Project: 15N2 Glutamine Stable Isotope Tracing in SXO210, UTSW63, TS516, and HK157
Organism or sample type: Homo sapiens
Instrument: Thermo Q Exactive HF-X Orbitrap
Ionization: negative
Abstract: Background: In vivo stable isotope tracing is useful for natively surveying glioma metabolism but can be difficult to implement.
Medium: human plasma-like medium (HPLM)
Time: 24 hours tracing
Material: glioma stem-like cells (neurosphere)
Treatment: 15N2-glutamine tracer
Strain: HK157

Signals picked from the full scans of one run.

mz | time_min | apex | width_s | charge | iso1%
139.938 | 1.83 | 1.6e5 | 50 | - | -
599.320 | 1.83 | 1.6e5 | 18 | - | -
232.924 | 1.83 | 1.6e5 | 15 | - | -
272.032 | 1.83 | 1.3e5 | 14 | - | -
154.087 | 1.83 | 9.7e4 | 7 | - | -
791.563 | 1.83 | 9.4e4 | 9 | - | -
186.077 | 1.83 | 7.8e4 | 7 | - | -
127.015 | 1.83 | 7.7e4 | 21 | - | -
78.959 | 1.83 | 7.5e4 | 10 | - | -
391.285 | 1.85 | 3.9e5 | 11 | 1 | 36
163.015 | 1.85 | 2.2e5 | 5 | - | -
247.072 | 1.85 | 2.1e5 | 7 | - | -
203.056 | 1.85 | 1.7e5 | 5 | - | -
167.020 | 1.85 | 1.6e5 | 38 | - | -
299.197 | 1.85 | 1.4e5 | 5 | - | -
174.954 | 1.85 | 1.0e5 | 34 | - | -
139.007 | 1.85 | 9.6e4 | 6 | - | -
478.293 | 1.85 | 9.5e4 | 27 | - | -
163.076 | 1.87 | 7.2e5 | 6 | - | -
157.087 | 1.87 | 4.3e5 | 6 | - | -
190.016 | 1.87 | 3.5e5 | 7 | - | -
234.064 | 1.87 | 2.6e5 | 11 | - | -
255.114 | 1.87 | 1.7e5 | 5 | - | -
524.299 | 1.87 | 1.7e5 | 15 | - | -
249.579 | 1.87 | 1.7e5 | 18 | - | -
183.102 | 1.87 | 1.5e5 | 5 | - | -
237.124 | 1.87 | 1.4e5 | 6 | - | -
204.005 | 1.87 | 1.3e5 | 16 | - | -
183.013 | 1.87 | 6.6e4 | 8 | - | -
217.026 | 1.89 | 5.8e5 | 9 | 1 | 14
149.060 | 1.89 | 2.6e5 | 6 | - | -
422.327 | 1.89 | 1.9e5 | 23 | 1 | 39
316.213 | 1.89 | 1.4e5 | 7 | - | -
180.046 | 1.89 | 1.2e5 | 5 | - | -
451.362 | 1.89 | 1.1e5 | 22 | - | -
343.212 | 1.89 | 1.1e5 | 5 | - | -
110.024 | 1.89 | 9.5e4 | 6 | - | -
176.010 | 1.89 | 7.9e4 | 7 | - | -
192.082 | 1.89 | 7.8e4 | 5 | - | -
187.097 | 1.89 | 7.1e4 | 7 | - | -
209.012 | 1.89 | 6.2e4 | 8 | - | -
184.963 | 1.89 | 4.9e4 | 12 | - | -
127.076 | 1.89 | 4.3e4 | 8 | - | -
360.239 | 1.91 | 4.0e5 | 5 | 1 | 17
214.145 | 1.91 | 3.3e5 | 5 | - | -
164.035 | 1.91 | 1.6e5 | 7 | - | -
168.984 | 1.91 | 1.6e5 | 9 | - | -
205.127 | 1.91 | 1.4e5 | 5 | - | -
225.007 | 1.91 | 5.4e4 | 7 | - | -
186.113 | 1.91 | 5.3e4 | 6 | - | -
159.102 | 1.91 | 4.2e4 | 10 | - | -
134.047 | 1.93 | 4.2e5 | 9 | - | -
121.040 | 1.93 | 1.2e5 | 3 | - | -
356.103 | 1.93 | 9.1e4 | 7 | - | -
116.960 | 1.93 | 5.8e4 | 28 | - | -
296.006 | 1.93 | 5.2e4 | 16 | - | -
384.984 | 1.95 | 1.2e5 | 13 | - | -
134.996 | 1.95 | 1.1e5 | 9 | - | -
95.025 | 1.95 | 8.1e4 | 9 | - | -
296.082 | 1.95 | 6.6e4 | 6 | - | -
838.560 | 1.95 | 6.5e4 | 10 | - | -
841.579 | 1.95 | 5.5e4 | 13 | - | -
188.010 | 1.95 | 5.4e4 | 24 | - | -
72.009 | 1.96 | 2.1e5 | 9 | - | -
385.113 | 1.96 | 1.6e5 | 8 | - | -
148.015 | 1.96 | 1.6e5 | 67 | - | -
384.833 | 1.96 | 1.5e5 | 12 | - | -
159.031 | 1.96 | 1.5e5 | 9 | - | -
158.126 | 1.96 | 5.2e4 | 35 | - | -
96.244 | 1.96 | 5.1e4 | 208 | - | -
80.012 | 1.96 | 4.7e4 | 41 | - | -
224.021 | 1.98 | 5.0e5 | 264 | - | -
384.984 | 1.98 | 1.3e5 | 36 | - | -
230.032 | 1.98 | 7.1e4 | 20 | - | -
386.977 | 1.98 | 6.4e4 | 33 | - | -
155.071 | 1.98 | 4.3e4 | 15 | - | -
154.063 | 2.00 | 5.1e4 | 8 | - | -
277.059 | 2.00 | 4.6e4 | 14 | - | -
122.967 | 2.00 | 4.1e4 | 19 | - | -
156.991 | 2.02 | 7.6e5 | 6 | - | -
98.025 | 2.02 | 2.1e5 | 114 | - | -
125.035 | 2.02 | 8.1e4 | 15 | - | -
113.061 | 2.02 | 4.6e4 | 19 | - | -
242.985 | 2.04 | 1.3e5 | 259 | - | -
185.998 | 2.04 | 6.5e4 | 14 | - | -
229.111 | 2.04 | 4.7e4 | 14 | - | -
168.948 | 2.06 | 2.6e5 | 5 | - | -
384.829 | 2.06 | 1.5e5 | 9 | - | -
241.083 | 2.06 | 1.1e5 | 17 | - | -
168.977 | 2.08 | 6.3e4 | 27 | - | -
87.046 | 2.08 | 4.8e4 | 12 | - | -
89.043 | 2.08 | 4.4e4 | 57 | - | -
199.951 | 2.12 | 4.5e4 | 12 | - | -
73.041 | 2.14 | 7.1e4 | 64 | - | -
225.024 | 2.14 | 6.8e4 | 54 | - | -
112.051 | 2.14 | 5.2e4 | 14 | - | -
182.521 | 2.16 | 9.3e4 | 30 | - | -
185.998 | 2.16 | 4.4e4 | 8 | - | -
135.971 | 2.18 | 4.4e4 | 13 | - | -
71.014 | 2.18 | 4.3e4 | 19 | - | -
